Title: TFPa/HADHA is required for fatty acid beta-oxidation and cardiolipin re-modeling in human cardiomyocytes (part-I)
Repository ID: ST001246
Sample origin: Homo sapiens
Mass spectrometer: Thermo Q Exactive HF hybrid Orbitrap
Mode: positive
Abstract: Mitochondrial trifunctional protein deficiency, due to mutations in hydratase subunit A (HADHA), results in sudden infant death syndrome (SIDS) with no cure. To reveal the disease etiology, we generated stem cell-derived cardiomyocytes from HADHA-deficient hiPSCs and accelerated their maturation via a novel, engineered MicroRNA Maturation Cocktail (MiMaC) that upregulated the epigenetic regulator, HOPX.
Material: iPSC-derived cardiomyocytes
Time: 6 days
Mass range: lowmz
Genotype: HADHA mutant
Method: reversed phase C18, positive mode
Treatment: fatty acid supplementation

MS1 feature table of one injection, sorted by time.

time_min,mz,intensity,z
11.74,196.1592,1.8e5,-
11.74,208.8911,1.6e5,-
11.75,214.1054,5.3e5,-
11.75,130.1533,2.9e5,-
11.75,214.1466,2.2e5,-
11.75,210.3131,1.8e5,-
11.76,135.0838,6.2e5,-
11.76,149.0178,4.0e5,-
11.78,986.9109,1.3e6,1
11.78,965.8513,6.3e5,1
11.78,279.1824,1.9e5,-
11.78,213.2301,1.7e5,-
11.78,1056.9881,1.7e5,1
11.78,1044.9872,1.6e5,-
11.78,304.2143,1.6e5,-
11.78,200.1920,1.6e5,-
11.79,1030.9731,2.4e5,1
11.79,214.1124,1.7e5,-
11.79,214.0705,2.9e5,-
11.79,198.1767,2.6e5,-
11.79,226.2170,2.0e5,-
11.80,991.8662,4.4e5,1
11.81,908.8639,1.1e6,1
11.81,939.8348,5.8e5,1
11.81,913.8190,4.0e5,1
11.81,1013.9292,3.5e5,1
11.81,1004.9562,3.0e5,1
11.81,978.9400,1.6e5,1
11.81,1018.9709,1.6e5,-
11.81,214.0315,2.0e5,-
11.82,130.1617,6.8e5,-
11.83,691.4180,2.0e5,-
11.83,198.8624,1.9e5,-
11.84,303.1470,2.7e5,-
11.84,429.2404,1.6e5,-
11.84,579.2927,3.2e5,-
11.84,149.0306,2.4e5,-
11.84,196.8652,2.0e5,-
11.84,537.3949,1.8e5,1
11.85,132.1383,9.8e5,-
11.85,1038.9411,3.4e5,1
11.86,1012.9264,4.2e5,-
11.86,130.1535,3.0e5,-
11.86,214.1088,2.5e5,-
11.87,214.9534,2.6e5,-
11.87,213.2311,2.6e5,-
11.88,808.8118,7.2e5,1
11.88,350.2542,1.8e5,-
11.88,813.7667,1.7e5,-
11.89,149.0163,3.3e5,-
11.89,142.9964,2.1e5,-
11.90,892.8688,8.0e5,1
11.90,897.8244,3.1e5,1
11.90,918.8841,2.9e5,1
11.91,866.8538,7.8e5,1
11.91,871.8081,4.1e5,1
11.91,279.1736,3.9e5,-
11.91,593.5870,2.1e5,-
11.92,217.9696,2.1e5,-
11.92,210.3128,1.8e5,-
11.92,757.6834,1.9e5,-
11.93,214.1016,1.0e6,-
11.93,752.7280,2.7e5,1
11.94,369.3516,1.9e6,1
11.94,436.3421,2.7e5,-
11.94,602.5175,2.1e5,-
11.94,214.0801,1.3e6,-
11.94,213.2281,2.0e5,-
11.95,130.1534,2.9e5,-
11.95,283.8399,1.7e5,-
11.95,944.8995,1.7e5,1
11.96,822.8273,5.0e5,1
11.96,751.5617,1.7e5,-
11.96,279.1359,2.2e5,-
11.96,214.0674,2.2e5,-
11.98,1014.9405,6.4e5,1
11.99,988.9262,1.3e6,1
11.99,962.9107,1.0e6,1
11.99,993.8811,2.7e5,1
11.99,1059.0032,2.2e5,-
11.99,936.8948,5.3e5,1
11.99,1032.9856,2.4e5,1
11.99,967.8648,2.2e5,1
12.00,213.2318,2.1e5,-
12.00,1067.9724,1.7e5,-
12.01,214.0337,2.0e5,-
12.01,281.8427,1.7e5,-
12.02,217.9668,2.0e5,-
12.03,338.2327,1.3e6,1
12.03,323.1966,1.2e6,-
12.03,464.3734,7.5e5,-
12.03,279.1735,7.5e5,-
12.03,130.1617,6.7e5,-
12.03,419.3152,4.5e5,1
12.03,256.8206,4.4e5,-
12.03,750.5575,4.2e5,-
12.03,1067.9557,4.1e5,-
12.03,130.1645,3.8e5,-
12.03,663.4531,3.7e5,1
12.03,371.2403,3.7e5,-
